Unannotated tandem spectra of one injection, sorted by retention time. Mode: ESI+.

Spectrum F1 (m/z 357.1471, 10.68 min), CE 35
high [>20%]: m/z 357.1488
low [<5%]: m/z 57.0702 / 69.0701 / 95.0857 / 107.0344 / 109.1014 / 199.0997

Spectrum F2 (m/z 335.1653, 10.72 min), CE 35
high [>20%]: m/z 81.0702 / 189.1281 / 335.1637
mid [5-20%]: m/z 95.0858 / 240.9959 / 253.2981 / 261.1148 / 275.9806

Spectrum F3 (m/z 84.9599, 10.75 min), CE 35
high [>20%]: m/z 53.2588 / 53.8848 / 54.8433 / 59.4624 / 59.5364 / 60.0173 / 66.9316 / 70.5756 / 73.2561 / 73.6247 / 78.4812 / 81.5710

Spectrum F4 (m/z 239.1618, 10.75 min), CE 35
high [>20%]: m/z 239.1627
mid [5-20%]: m/z 54.0246 / 67.0545 / 113.0600 / 119.0861 / 172.9198 / 175.9491 / 182.0099

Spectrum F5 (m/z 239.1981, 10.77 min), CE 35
high [>20%]: m/z 239.1994
mid [5-20%]: m/z 80.9355 / 81.0702 / 89.0599 / 95.0860 / 154.1127 / 163.2144 / 221.0987 / 231.2519

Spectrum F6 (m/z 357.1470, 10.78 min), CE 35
high [>20%]: m/z 357.1489
low [<5%]: m/z 57.0637 / 69.0701 / 90.0992 / 171.1174 / 193.1023 / 248.8675 / 311.8691 / 325.2157

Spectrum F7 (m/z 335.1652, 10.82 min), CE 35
high [>20%]: m/z 51.0662 / 69.0704 / 71.0859 / 83.9844 / 95.0861 / 114.8782 / 137.8636 / 210.0952

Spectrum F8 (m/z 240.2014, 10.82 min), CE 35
high [>20%]: m/z 88.8839 / 174.1826 / 240.2024

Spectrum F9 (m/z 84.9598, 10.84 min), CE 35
high [>20%]: m/z 52.9820 / 61.9991 / 62.0290 / 62.0680 / 78.9764

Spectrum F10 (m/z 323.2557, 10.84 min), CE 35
high [>20%]: m/z 323.2574
mid [5-20%]: m/z 87.0067 / 218.8800 / 272.1794 / 277.2144 / 294.9226

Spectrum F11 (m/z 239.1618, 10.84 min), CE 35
high [>20%]: m/z 239.1628
mid [5-20%]: m/z 55.9170 / 89.0548 / 95.0861 / 98.1352 / 163.8815 / 180.9175

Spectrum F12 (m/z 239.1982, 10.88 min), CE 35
high [>20%]: m/z 239.1993
mid [5-20%]: m/z 58.9389 / 91.0546 / 95.0859 / 109.1015

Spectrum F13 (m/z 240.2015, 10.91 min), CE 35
high [>20%]: m/z 59.9685 / 90.0672 / 164.9607 / 199.7869 / 240.2021

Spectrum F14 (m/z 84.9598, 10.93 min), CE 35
high [>20%]: m/z 51.9660 / 52.0168 / 52.9934 / 55.9820 / 63.0079 / 65.9148 / 67.0517 / 70.8763 / 72.9775 / 81.1108

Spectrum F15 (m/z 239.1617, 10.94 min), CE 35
high [>20%]: m/z 239.1629
mid [5-20%]: m/z 57.0410 / 57.0702 / 95.0859 / 100.9412 / 149.9790 / 149.9998 / 151.1378 / 181.8260 / 181.8360 / 208.9476

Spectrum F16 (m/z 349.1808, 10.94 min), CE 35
high [>20%]: m/z 71.0858 / 74.0967 / 176.9852 / 184.1683 / 249.7359 / 274.7689 / 349.1844

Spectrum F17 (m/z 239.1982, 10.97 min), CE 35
high [>20%]: m/z 239.1994
mid [5-20%]: m/z 81.0703 / 89.0601 / 95.0860 / 105.9756 / 153.9115 / 159.8583

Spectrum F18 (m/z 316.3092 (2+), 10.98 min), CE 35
high [>20%]: m/z 58.0656 / 140.1442 / 316.3108 / 450.4302 / 492.4773 / 493.4813 / 518.4940
mid [5-20%]: m/z 69.0702 / 83.0860 / 116.0532 / 338.3051 / 394.3677 / 451.4334 / 476.4454
low [<5%]: m/z 81.0703 / 95.0860 / 97.1016 / 519.4933

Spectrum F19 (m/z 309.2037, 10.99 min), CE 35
high [>20%]: m/z 309.2051
mid [5-20%]: m/z 78.2653 / 167.7322 / 226.7345
low [<5%]: m/z 51.5997 / 62.3242 / 72.6236 / 160.8840 / 236.3214 / 258.1106

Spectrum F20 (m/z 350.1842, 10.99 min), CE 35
high [>20%]: m/z 57.0702 / 73.0287 / 87.0381 / 88.0219 / 90.8986 / 116.0532 / 182.0134 / 322.9172

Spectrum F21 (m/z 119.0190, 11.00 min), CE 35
high [>20%]: m/z 59.0495 / 66.0555 / 69.0703 / 72.0811 / 80.8987 / 87.0812 / 91.0547 / 98.0539

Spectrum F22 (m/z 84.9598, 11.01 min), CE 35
high [>20%]: m/z 50.9941 / 53.8729 / 62.3767 / 64.9621 / 65.0155 / 67.6753 / 77.1354

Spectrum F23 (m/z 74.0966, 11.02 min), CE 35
high [>20%]: m/z 74.0969
low [<5%]: m/z 52.7610 / 53.5713 / 55.0545

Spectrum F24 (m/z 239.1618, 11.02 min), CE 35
high [>20%]: m/z 67.0547 / 239.1626
mid [5-20%]: m/z 60.0443 / 71.0495 / 81.0702 / 89.0602 / 109.1017 / 109.9929 / 134.0406 / 138.8662 / 234.0110

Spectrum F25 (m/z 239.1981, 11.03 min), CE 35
high [>20%]: m/z 239.1991
mid [5-20%]: m/z 116.9564 / 181.1364

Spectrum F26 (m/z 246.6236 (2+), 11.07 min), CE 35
high [>20%]: m/z 64.2859 / 67.7215 / 74.5541 / 85.4539 / 88.6882 / 91.1720 / 133.1017 / 136.9318 / 154.9420 / 172.9534 / 189.0183 / 205.7514 / 219.0284 / 369.5056 / 404.4635 / 411.2509 / 423.1105 / 449.2005

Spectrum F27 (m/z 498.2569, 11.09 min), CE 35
high [>20%]: m/z 167.9805 / 437.2062 / 498.2593
mid [5-20%]: m/z 124.9383 / 214.9904 / 216.9866 / 234.9966 / 455.2175
low [<5%]: m/z 62.9820 / 185.9911

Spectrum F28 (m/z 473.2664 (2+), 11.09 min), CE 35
high [>20%]: m/z 62.0605 / 71.0859 / 136.0627 / 228.9801 / 308.9459 / 313.2751 / 322.9631 / 360.3260 / 364.9708 / 449.2005 / 451.7458 / 463.2156 / 529.1663 / 585.1935 / 823.4257 / 824.4285 / 841.4370
mid [5-20%]: m/z 591.0690

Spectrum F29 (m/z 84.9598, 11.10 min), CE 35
high [>20%]: m/z 50.8847 / 52.6906 / 52.8267 / 53.4648 / 54.1072 / 56.9651 / 61.9440

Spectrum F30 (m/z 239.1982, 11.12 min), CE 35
high [>20%]: m/z 239.1990
mid [5-20%]: m/z 81.0702 / 91.9218

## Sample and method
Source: Vibrio cholerae
Acquired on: Thermo Fusion Orbitrap
This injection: strain: N16961 background; material: bacterial cells; genotype: wild type; method: rp pos; sample source: Bacterial origin
Study: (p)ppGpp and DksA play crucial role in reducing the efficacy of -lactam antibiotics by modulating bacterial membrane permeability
